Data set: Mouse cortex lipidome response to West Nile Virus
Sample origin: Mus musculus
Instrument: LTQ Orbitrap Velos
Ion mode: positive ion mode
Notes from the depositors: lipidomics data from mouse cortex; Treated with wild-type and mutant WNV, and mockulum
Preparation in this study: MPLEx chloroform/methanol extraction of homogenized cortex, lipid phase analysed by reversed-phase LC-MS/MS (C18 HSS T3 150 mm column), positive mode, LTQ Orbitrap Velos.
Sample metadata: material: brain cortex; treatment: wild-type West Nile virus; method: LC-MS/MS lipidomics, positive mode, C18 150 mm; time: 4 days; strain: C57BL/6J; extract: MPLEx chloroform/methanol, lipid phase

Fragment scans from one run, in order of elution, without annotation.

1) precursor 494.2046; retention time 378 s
<peaks>
449.1156: 1000
476.3549: 501
477.3847: 207
462.0208: 142
448.4633: 140
475.4580: 84
459.2867: 73
431.2308: 65
434.1539: 52
463.0381: 49
436.3189: 46
447.3986: 43
413.2870: 42
</peaks>

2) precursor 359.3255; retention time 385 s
<peaks>
342.2194: 1000
296.2750: 915
341.1804: 832
185.1163: 780
294.2113: 615
331.0200: 458
293.3118: 335
311.2299: 301
278.3182: 286
210.1978: 220
211.1499: 217
314.2823: 118
324.3016: 112
312.2933: 89
277.2552: 85
271.1162: 83
168.1171: 75
193.1610: 63
</peaks>

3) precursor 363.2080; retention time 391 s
<peaks>
363.2120: 1000
247.1100: 670
345.1756: 151
316.2105: 151
265.1041: 111
148.9329: 94
335.0151: 86
332.2571: 77
346.1585: 48
305.1027: 37
331.2529: 34
250.1371: 30
246.0993: 30
</peaks>

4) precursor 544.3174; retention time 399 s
<peaks>
527.3374: 1000
221.0551: 335
526.2006: 147
374.1681: 144
427.2791: 89
222.0700: 53
486.1976: 50
</peaks>

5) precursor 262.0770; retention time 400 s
<peaks>
262.0775: 1000
178.0204: 244
196.0307: 27
244.1691: 10
</peaks>

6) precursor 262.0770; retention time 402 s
<peaks>
178.0449: 1000
244.1682: 266
243.2040: 193
163.1675: 73
245.1694: 66
179.0777: 43
</peaks>

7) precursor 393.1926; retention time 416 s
<peaks>
375.1613: 1000
240.0062: 438
376.1380: 182
357.1660: 91
171.0800: 64
222.0056: 43
309.1725: 40
</peaks>

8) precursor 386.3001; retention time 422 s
<peaks>
276.2573: 1000
323.2998: 687
368.2729: 562
294.2829: 546
369.1606: 436
341.2555: 425
275.2260: 184
350.2904: 183
354.2596: 115
249.0769: 71
256.1654: 65
255.1577: 61
263.7090: 54
295.2092: 54
222.0380: 50
339.2312: 49
293.2944: 48
207.1121: 47
</peaks>

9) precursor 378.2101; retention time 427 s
<peaks>
346.1880: 1000
360.2578: 684
361.1395: 529
295.0261: 513
249.0403: 349
328.2465: 233
251.1201: 84
208.0468: 82
310.3508: 66
333.1951: 65
320.1045: 58
170.1211: 52
325.1888: 40
</peaks>

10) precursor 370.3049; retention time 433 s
<peaks>
334.2459: 1000
325.2151: 762
353.2005: 555
352.3846: 365
294.2239: 276
312.3498: 235
307.2690: 209
328.1008: 201
310.2588: 187
370.3019: 166
242.1230: 138
338.3208: 111
351.4341: 76
327.1049: 71
281.9707: 67
335.2840: 66
258.1762: 56
286.9677: 55
</peaks>

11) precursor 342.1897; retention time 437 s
<peaks>
324.2505: 1000
325.2104: 564
283.2857: 427
281.1790: 297
298.1441: 261
223.1728: 214
279.1721: 196
261.0698: 181
306.9971: 179
263.1334: 169
247.1177: 154
272.2418: 149
286.2506: 149
296.2647: 131
152.1285: 128
297.0238: 111
185.0244: 106
202.0186: 106
</peaks>

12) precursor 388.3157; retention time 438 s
<peaks>
184.1691: 1000
388.3147: 351
247.0990: 312
352.2450: 253
221.1092: 240
163.0750: 231
279.2303: 168
278.2458: 151
328.8346: 139
370.2599: 132
334.2033: 121
132.8354: 88
324.3372: 84
</peaks>

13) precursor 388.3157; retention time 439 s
<peaks>
343.1255: 1000
296.1829: 915
278.2379: 437
370.2575: 202
325.1309: 179
371.1601: 133
163.0784: 109
352.1240: 90
247.0621: 86
342.1504: 79
184.1561: 71
294.2624: 57
356.2195: 53
</peaks>

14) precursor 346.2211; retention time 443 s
<peaks>
301.1226: 1000
113.0668: 760
328.2571: 200
200.1266: 126
329.1215: 118
300.2021: 81
310.2722: 50
</peaks>

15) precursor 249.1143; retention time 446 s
<peaks>
231.1099: 1000
220.1093: 235
221.1455: 126
175.1850: 105
208.2001: 101
184.2225: 94
217.0827: 85
203.2396: 80
132.1184: 74
193.0597: 68
206.0333: 63
232.2058: 62
165.0090: 60
191.1704: 44
165.9971: 43
125.1487: 42
</peaks>

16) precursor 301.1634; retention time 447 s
<peaks>
283.2892: 1000
256.1972: 571
240.2650: 250
241.2089: 202
159.1752: 160
260.1313: 115
263.0919: 89
243.1974: 77
180.9911: 70
229.1996: 68
265.1233: 67
211.0395: 59
149.1935: 46
</peaks>

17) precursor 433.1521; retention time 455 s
<peaks>
320.8917: 1000
377.0420: 751
322.8334: 532
433.1465: 403
279.0500: 251
415.2800: 130
244.9022: 101
318.8941: 97
210.9691: 74
215.0546: 74
208.8431: 67
222.9818: 64
335.1561: 48
416.3268: 41
</peaks>

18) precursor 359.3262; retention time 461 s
<peaks>
210.0829: 1000
341.1696: 264
314.1934: 253
296.2629: 178
342.2150: 165
294.2101: 129
211.0775: 117
193.0696: 75
185.0704: 63
312.2456: 62
277.2549: 43
278.3050: 42
</peaks>

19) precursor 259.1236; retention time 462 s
<peaks>
241.2114: 1000
175.1761: 316
231.2027: 212
161.0961: 187
241.9994: 103
189.2103: 66
159.1353: 59
145.0784: 58
176.0873: 50
173.2057: 43
</peaks>

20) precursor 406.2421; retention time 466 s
<peaks>
406.2430: 1000
323.1689: 663
389.2150: 400
322.1749: 197
208.0691: 167
388.2217: 114
170.0963: 53
128.9537: 49
206.0733: 44
199.1819: 42
372.1870: 37
321.1701: 37
142.0235: 36
265.2247: 29
182.1535: 27
</peaks>

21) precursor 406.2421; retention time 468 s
<peaks>
361.2088: 1000
343.1810: 975
389.1855: 492
276.1502: 344
323.1745: 306
388.1915: 300
219.1508: 84
187.1738: 76
265.1547: 70
391.3134: 48
374.2246: 42
</peaks>

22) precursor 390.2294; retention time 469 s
<peaks>
373.1869: 1000
307.1117: 708
187.1713: 93
185.1013: 76
345.1579: 73
205.9919: 52
372.2738: 50
</peaks>

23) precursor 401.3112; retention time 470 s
<peaks>
383.2287: 1000
365.4175: 362
384.2954: 194
356.2883: 130
369.3076: 115
355.3119: 112
201.1103: 81
271.0895: 69
257.1786: 67
341.0784: 65
328.2966: 64
327.2791: 63
311.1897: 58
250.0724: 54
183.0835: 54
300.3019: 54
373.9337: 50
256.2400: 44
</peaks>

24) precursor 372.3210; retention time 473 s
<peaks>
327.0582: 1000
260.1292: 273
309.2444: 246
356.0999: 209
354.1807: 204
259.1245: 151
334.2294: 143
314.1781: 112
355.1572: 102
242.1440: 83
128.9948: 83
146.9528: 72
287.0726: 63
129.9778: 40
</peaks>

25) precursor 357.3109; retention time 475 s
<peaks>
312.1656: 1000
294.1906: 626
172.1031: 487
339.2486: 399
340.1664: 135
212.1438: 131
276.2985: 126
196.1366: 111
245.1390: 105
292.2415: 98
321.2769: 70
133.0296: 66
274.1160: 51
115.0995: 44
217.1945: 42
170.0525: 40
</peaks>

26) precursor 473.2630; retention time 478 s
<peaks>
473.2692: 1000
361.1548: 571
128.9531: 307
221.1106: 285
233.0809: 271
222.1140: 269
360.1418: 267
122.0746: 229
114.0391: 196
96.8633: 195
129.0314: 191
304.9062: 187
167.1113: 169
</peaks>

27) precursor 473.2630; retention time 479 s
<peaks>
455.2209: 1000
456.3228: 516
428.3573: 357
415.4247: 314
410.1667: 150
235.1526: 148
427.3289: 133
250.1455: 113
437.4149: 110
454.2158: 108
362.1851: 101
233.0396: 101
358.2854: 95
223.1683: 93
391.1560: 89
429.7611: 81
384.2829: 75
457.5454: 72
</peaks>

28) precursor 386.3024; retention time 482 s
<peaks>
323.2539: 1000
368.3037: 653
276.2244: 557
341.3091: 446
292.1857: 135
369.1040: 128
305.1475: 119
294.1935: 105
109.1157: 102
328.1976: 68
326.2672: 65
207.2239: 57
183.1338: 52
157.0913: 51
205.1335: 46
350.2992: 43
242.1603: 41
277.1069: 40
</peaks>

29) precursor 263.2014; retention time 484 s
<peaks>
245.1468: 1000
227.1212: 308
207.1061: 237
217.0825: 214
203.2102: 211
193.1463: 124
161.0754: 120
221.1840: 117
149.0908: 116
135.0790: 113
163.1383: 93
181.1296: 88
179.1083: 60
121.1416: 58
167.1030: 52
</peaks>

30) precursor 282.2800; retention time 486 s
<peaks>
265.2225: 1000
247.1768: 708
264.2337: 179
177.2191: 91
156.0315: 63
151.1363: 41
</peaks>

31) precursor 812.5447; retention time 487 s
<peaks>
605.5763: 1000
725.5973: 971
207.9225: 827
714.5790: 739
627.5663: 653
794.4847: 111
675.5869: 84
777.8124: 74
726.6300: 66
645.7676: 61
769.0369: 48
548.5263: 47
</peaks>

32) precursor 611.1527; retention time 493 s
<peaks>
555.1156: 1000
356.0757: 263
355.0667: 158
</peaks>

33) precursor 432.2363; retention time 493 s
<peaks>
98.9840: 1000
432.2397: 816
377.0899: 330
244.9971: 321
331.1292: 274
387.1920: 222
210.9494: 184
147.1164: 176
208.9527: 147
321.0277: 126
247.0988: 96
279.1131: 93
261.1143: 72
223.0511: 68
209.9551: 54
220.0881: 53
215.1422: 47
218.1234: 43
</peaks>

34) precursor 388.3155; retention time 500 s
<peaks>
343.1444: 1000
296.1837: 557
278.2084: 460
332.0947: 218
331.0742: 76
325.1831: 57
370.2628: 41
</peaks>

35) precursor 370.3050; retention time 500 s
<peaks>
334.2344: 1000
328.0807: 194
208.1302: 127
220.1310: 71
128.9528: 61
194.1147: 44
</peaks>

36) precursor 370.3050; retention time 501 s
<peaks>
334.1996: 1000
325.1445: 505
352.1502: 341
294.2719: 227
353.2650: 203
208.0628: 127
328.1059: 125
307.2886: 124
312.0661: 103
335.2931: 74
338.1939: 72
220.1171: 58
194.2038: 45
284.9304: 43
324.3744: 41
282.1604: 40
</peaks>

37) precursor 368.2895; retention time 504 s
<peaks>
327.0770: 1000
128.9532: 753
292.2260: 412
266.8805: 213
254.9083: 192
302.0094: 180
291.3549: 176
307.3814: 156
120.9587: 143
</peaks>

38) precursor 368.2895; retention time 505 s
<peaks>
350.2910: 1000
323.2074: 659
351.2782: 595
310.2451: 562
292.2316: 365
327.1687: 190
308.1805: 170
332.2851: 156
336.3506: 142
305.2232: 138
333.2751: 122
256.1860: 119
268.1499: 109
341.2415: 107
312.1895: 94
322.1056: 92
340.1715: 89
224.1500: 87
</peaks>

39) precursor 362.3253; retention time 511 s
<peaks>
317.3346: 1000
345.1573: 439
344.2492: 304
330.2030: 74
278.1027: 73
299.1999: 64
277.0105: 52
285.0544: 51
302.2061: 48
</peaks>

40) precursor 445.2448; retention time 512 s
<peaks>
427.3400: 1000
429.1815: 852
428.4223: 539
413.3114: 420
400.3152: 205
436.7278: 169
360.0778: 152
387.1718: 150
385.4187: 148
399.4303: 146
400.9954: 142
388.8763: 135
382.3788: 133
361.0737: 108
409.2571: 99
347.3958: 94
368.3854: 87
426.7391: 85
</peaks>

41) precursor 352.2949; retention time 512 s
<peaks>
334.1751: 1000
194.1145: 276
128.9530: 243
222.1093: 198
238.1407: 152
316.1628: 110
270.2417: 102
282.1619: 79
234.0876: 78
222.1482: 51
332.1421: 45
334.7635: 45
337.4192: 41
263.7538: 41
</peaks>

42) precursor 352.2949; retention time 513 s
<peaks>
334.1205: 1000
238.1655: 365
335.2802: 119
320.3951: 57
225.0206: 53
222.1685: 47
194.0252: 45
294.2632: 41
292.9022: 41
</peaks>

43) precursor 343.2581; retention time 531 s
<peaks>
195.0635: 1000
325.1911: 896
294.2614: 810
200.1044: 330
260.0458: 320
208.1306: 317
172.1582: 237
290.2162: 217
181.1153: 184
326.1671: 143
243.0887: 117
186.1347: 107
277.2954: 101
295.2612: 78
205.9433: 57
333.7969: 45
170.1574: 45
</peaks>

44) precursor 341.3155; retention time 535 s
<peaks>
258.0439: 1000
206.0725: 263
323.1070: 201
128.9531: 185
287.1298: 62
259.0474: 52
324.0891: 49
170.0959: 46
324.9849: 43
109.1010: 40
</peaks>

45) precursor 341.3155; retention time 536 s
<peaks>
323.2238: 1000
257.9678: 648
324.1840: 203
206.0712: 178
299.2111: 141
84.0289: 117
281.1639: 111
179.1189: 111
325.0634: 97
256.1537: 96
267.3322: 95
138.0081: 93
296.2686: 82
310.1153: 81
156.9263: 73
313.2939: 73
111.1135: 67
146.0232: 61
</peaks>

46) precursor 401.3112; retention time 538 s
<peaks>
383.2626: 1000
365.3771: 343
235.9955: 158
384.1777: 136
233.1371: 120
195.1213: 113
268.1060: 90
201.1873: 75
369.1953: 70
247.1596: 67
300.2561: 61
171.0678: 61
229.1933: 58
239.1972: 57
271.1654: 56
343.2343: 54
357.1785: 54
319.1715: 53
</peaks>

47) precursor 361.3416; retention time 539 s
<peaks>
329.2293: 1000
359.2346: 576
343.2482: 442
263.2363: 296
280.2619: 290
344.1783: 205
278.1301: 191
281.2433: 157
245.2255: 155
191.1145: 143
299.2555: 142
128.9536: 138
298.2734: 132
314.2059: 113
207.1100: 112
263.8499: 95
321.0830: 94
333.9892: 93
</peaks>

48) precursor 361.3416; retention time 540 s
<peaks>
316.2670: 1000
329.2480: 369
343.1804: 232
315.3639: 143
248.1094: 122
359.2350: 104
298.2119: 100
344.1175: 97
237.1618: 83
301.1430: 81
206.9594: 78
222.9897: 61
276.1343: 55
269.2490: 53
302.1612: 47
345.3085: 47
</peaks>

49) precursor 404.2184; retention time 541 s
<peaks>
321.1716: 1000
387.2193: 459
386.1448: 424
128.9536: 386
206.0701: 296
221.1096: 181
253.8846: 111
326.6833: 107
393.9687: 98
278.0623: 83
360.7308: 82
143.8942: 79
143.8292: 79
</peaks>

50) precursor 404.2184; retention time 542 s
<peaks>
387.2267: 1000
386.2013: 546
341.2085: 476
359.1919: 402
321.1644: 319
372.1740: 139
155.1406: 127
358.2098: 126
205.1649: 116
380.2306: 106
206.0933: 92
295.1752: 86
286.2973: 85
361.1194: 82
314.9340: 76
231.2946: 74
316.3119: 73
325.2357: 72
</peaks>

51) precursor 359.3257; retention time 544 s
<peaks>
314.2057: 1000
341.1660: 469
296.3186: 415
314.9717: 219
342.1093: 217
276.1942: 178
327.2940: 158
278.3056: 147
203.1776: 122
304.1309: 119
205.1222: 88
305.1439: 87
323.2095: 67
329.0001: 57
171.0185: 46
186.1624: 46
233.1011: 45
247.1081: 40
</peaks>

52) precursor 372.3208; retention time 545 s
<peaks>
356.0553: 1000
327.2000: 777
355.2088: 438
260.1721: 427
354.1831: 330
259.2146: 297
286.8814: 221
334.2371: 204
309.1518: 177
336.2399: 172
290.2297: 146
241.1741: 113
130.0898: 97
295.2786: 92
314.2324: 82
242.2227: 81
146.9951: 72
283.2367: 70
</peaks>

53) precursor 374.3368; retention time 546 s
<peaks>
374.3420: 1000
128.9531: 522
255.2309: 288
357.1797: 258
221.1104: 173
291.1324: 128
207.0755: 122
99.8568: 117
95.8604: 103
321.1335: 100
97.8634: 96
155.1149: 93
137.1667: 92
</peaks>

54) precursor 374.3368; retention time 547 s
<peaks>
356.2197: 1000
291.0784: 760
329.0661: 748
255.3109: 650
288.8144: 563
276.1719: 428
235.1151: 407
246.2096: 395
266.1809: 349
342.0463: 340
187.1110: 273
290.1085: 268
234.0205: 266
216.0385: 255
242.1021: 249
183.1019: 249
123.1408: 203
154.0357: 185
</peaks>

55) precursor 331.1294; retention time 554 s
<peaks>
275.0137: 1000
174.9233: 915
231.0286: 600
253.0060: 165
313.2130: 126
227.0070: 122
181.0204: 108
254.9902: 76
285.9579: 54
</peaks>

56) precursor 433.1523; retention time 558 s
<peaks>
377.0568: 1000
388.1754: 793
433.1469: 485
320.9697: 440
279.0652: 305
335.1354: 152
387.1236: 133
244.9599: 117
215.0604: 100
223.0623: 99
397.3112: 96
322.9172: 90
379.3463: 64
415.3586: 58
271.1522: 46
</peaks>

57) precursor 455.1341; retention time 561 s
<peaks>
455.1330: 1000
437.2878: 344
409.2732: 205
375.1828: 125
410.4339: 86
438.3291: 62
411.1872: 59
391.1493: 56
413.0836: 55
423.8659: 51
341.4112: 41
363.1052: 40
320.1016: 38
267.1354: 35
397.3469: 34
300.3192: 29
394.2305: 28
356.2328: 26
</peaks>

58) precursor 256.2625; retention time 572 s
<peaks>
239.1664: 1000
238.2102: 413
221.2036: 323
228.1047: 302
220.1919: 232
102.0082: 94
171.0869: 79
203.1513: 77
166.0840: 76
219.2442: 65
184.0370: 63
178.2119: 56
116.1164: 54
73.9905: 52
83.0427: 51
151.0595: 50
214.0751: 41
</peaks>

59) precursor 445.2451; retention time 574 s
<peaks>
429.1379: 1000
360.3064: 653
427.2826: 443
428.2829: 193
400.2888: 188
399.2117: 147
271.2614: 143
409.3640: 136
369.3706: 108
341.0681: 101
403.3216: 93
387.2638: 87
363.1297: 72
219.0997: 60
265.1174: 51
128.8566: 50
165.9158: 49
382.2158: 47
</peaks>

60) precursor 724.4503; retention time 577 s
<peaks>
338.2054: 1000
706.3899: 160
626.5967: 116
539.5107: 113
666.5376: 91
364.3309: 50
681.4299: 47
</peaks>

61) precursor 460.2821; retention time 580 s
<peaks>
415.1906: 1000
405.1342: 122
442.2122: 101
404.2321: 95
397.3291: 93
443.1747: 87
374.8792: 75
215.1899: 51
</peaks>

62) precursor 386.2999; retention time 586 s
<peaks>
341.1710: 1000
323.1769: 323
368.4054: 202
369.3553: 87
199.1296: 80
241.1828: 43
185.0762: 42
</peaks>

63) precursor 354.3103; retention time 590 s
<peaks>
175.1114: 1000
103.0033: 976
337.1933: 624
336.1432: 108
354.3052: 45
</peaks>

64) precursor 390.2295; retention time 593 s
<peaks>
249.0230: 1000
237.2126: 583
345.1874: 523
220.0096: 413
373.1908: 327
293.1083: 290
372.1655: 256
327.2417: 199
359.2366: 154
184.1443: 129
280.3515: 118
344.1755: 106
354.3438: 96
278.3289: 93
330.1678: 71
305.0195: 66
249.8903: 60
260.0640: 52
</peaks>

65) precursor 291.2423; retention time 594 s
<peaks>
274.2360: 1000
273.1811: 777
206.0509: 234
263.2787: 163
221.2237: 124
179.1211: 117
245.1923: 115
208.0288: 107
233.1033: 104
255.2138: 100
247.1122: 98
175.2068: 92
83.0517: 85
231.1107: 83
259.1942: 80
189.9139: 79
137.0423: 78
187.0743: 74
</peaks>

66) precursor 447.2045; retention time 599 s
<peaks>
447.2048: 1000
353.1869: 513
391.1425: 261
165.0308: 98
297.1243: 74
241.0618: 37
413.3043: 25
</peaks>

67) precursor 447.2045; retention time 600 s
<peaks>
391.1282: 1000
353.1570: 650
430.3189: 286
429.2774: 77
289.1738: 52
</peaks>

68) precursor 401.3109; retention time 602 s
<peaks>
383.2548: 1000
301.1239: 356
365.3247: 227
401.3083: 185
257.2290: 117
356.2303: 108
341.1239: 101
300.1309: 100
275.1210: 91
299.2953: 91
384.1617: 81
247.1831: 74
233.0078: 69
271.1842: 67
355.2582: 64
261.2252: 57
255.1212: 56
363.3045: 47
</peaks>

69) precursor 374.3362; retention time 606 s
<peaks>
356.1805: 1000
276.2874: 900
329.1619: 425
293.3105: 418
357.3449: 338
275.1092: 276
336.2530: 268
123.1439: 197
358.1607: 192
255.1729: 189
311.3097: 174
328.2760: 160
372.2421: 119
248.1208: 114
183.1583: 106
324.2434: 104
234.1214: 101
292.2772: 88
</peaks>

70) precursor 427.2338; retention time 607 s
<peaks>
269.1445: 1000
287.1820: 233
128.9756: 132
409.2072: 63
111.0252: 43
</peaks>

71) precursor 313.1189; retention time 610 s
<peaks>
257.0682: 1000
83.0407: 341
295.1580: 313
205.0065: 274
296.1672: 212
174.9338: 187
227.0390: 121
183.1181: 112
239.0823: 105
129.0732: 64
294.2036: 47
268.1545: 47
271.1476: 40
</peaks>

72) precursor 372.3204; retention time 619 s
<peaks>
300.1697: 1000
327.0922: 926
260.1221: 919
356.1474: 701
354.3419: 696
355.2030: 487
309.2702: 382
316.0989: 378
315.0663: 327
147.0560: 311
242.1532: 261
259.0844: 245
241.0182: 244
299.0916: 240
256.0373: 196
129.0532: 181
336.2686: 128
329.9069: 120
</peaks>

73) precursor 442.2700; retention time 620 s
<peaks>
424.2793: 1000
425.2908: 940
397.1997: 609
379.2268: 261
357.1877: 235
284.0719: 232
382.2538: 203
384.3512: 200
271.1540: 155
406.3564: 149
398.1803: 130
330.2448: 120
337.0882: 119
343.2669: 117
300.3204: 100
394.2715: 95
359.1271: 89
100.1065: 88
</peaks>

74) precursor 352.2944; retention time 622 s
<peaks>
294.1011: 1000
335.2708: 986
210.1850: 491
316.3087: 362
307.2562: 345
265.1736: 275
223.9723: 248
193.9988: 206
282.1988: 203
159.1436: 189
299.1417: 187
236.1374: 182
289.2418: 160
278.1055: 147
310.2138: 144
183.1443: 137
296.1874: 124
294.9440: 117
</peaks>
